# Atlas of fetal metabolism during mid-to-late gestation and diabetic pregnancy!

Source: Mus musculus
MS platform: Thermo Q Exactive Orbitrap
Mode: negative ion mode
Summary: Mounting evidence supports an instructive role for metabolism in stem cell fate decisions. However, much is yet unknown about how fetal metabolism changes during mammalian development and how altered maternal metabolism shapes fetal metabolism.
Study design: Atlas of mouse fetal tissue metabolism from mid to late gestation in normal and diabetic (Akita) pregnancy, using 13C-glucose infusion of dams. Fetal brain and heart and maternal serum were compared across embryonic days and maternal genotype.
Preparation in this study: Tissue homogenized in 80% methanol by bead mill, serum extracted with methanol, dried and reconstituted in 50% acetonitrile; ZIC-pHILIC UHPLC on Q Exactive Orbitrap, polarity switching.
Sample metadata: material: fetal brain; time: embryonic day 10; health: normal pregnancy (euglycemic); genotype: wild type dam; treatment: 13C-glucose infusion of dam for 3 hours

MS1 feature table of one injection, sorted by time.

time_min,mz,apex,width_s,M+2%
1.23,94.979,9.0e5,17,-
1.39,834.528,4.6e5,23,-
1.39,747.516,2.4e5,12,-
1.44,885.548,1.8e6,20,21
1.44,485.164,1.6e6,20,-
1.44,883.533,1.1e6,20,-
1.44,971.571,9.8e5,12,-
1.44,485.390,8.5e5,23,-
1.44,764.523,6.8e5,20,-
1.44,485.409,6.7e5,20,-
1.44,485.556,5.8e5,31,-
1.44,681.295,3.8e5,20,-
1.44,845.571,3.3e5,34,-
1.44,810.527,3.1e5,17,-
1.44,857.517,2.8e5,26,-
1.44,409.311,2.7e5,23,-
1.44,740.522,2.1e5,28,-
1.44,564.343,2.0e5,26,-
1.49,485.281,2.6e8,23,6
1.49,547.282,7.7e7,20,6
1.49,697.290,5.2e6,20,9
1.49,255.280,2.0e6,17,-
1.49,280.318,1.2e6,22,-
1.49,792.538,1.1e6,37,-
1.49,818.554,1.1e6,40,-
1.49,470.256,8.6e5,23,-
1.49,483.275,8.1e5,20,-
1.49,842.553,6.5e5,37,-
1.49,121.321,6.2e5,23,-
1.49,313.078,5.7e5,17,-
1.49,469.249,5.3e5,26,-
1.49,843.591,4.6e5,20,-
1.49,790.524,3.8e5,28,-
1.49,339.326,3.4e5,20,-
1.49,284.395,3.3e5,28,-
1.49,816.538,3.3e5,37,-
1.49,868.568,3.1e5,34,-
1.49,748.526,3.0e5,23,-
1.49,722.512,2.6e5,28,-
1.49,77.478,2.5e5,20,-
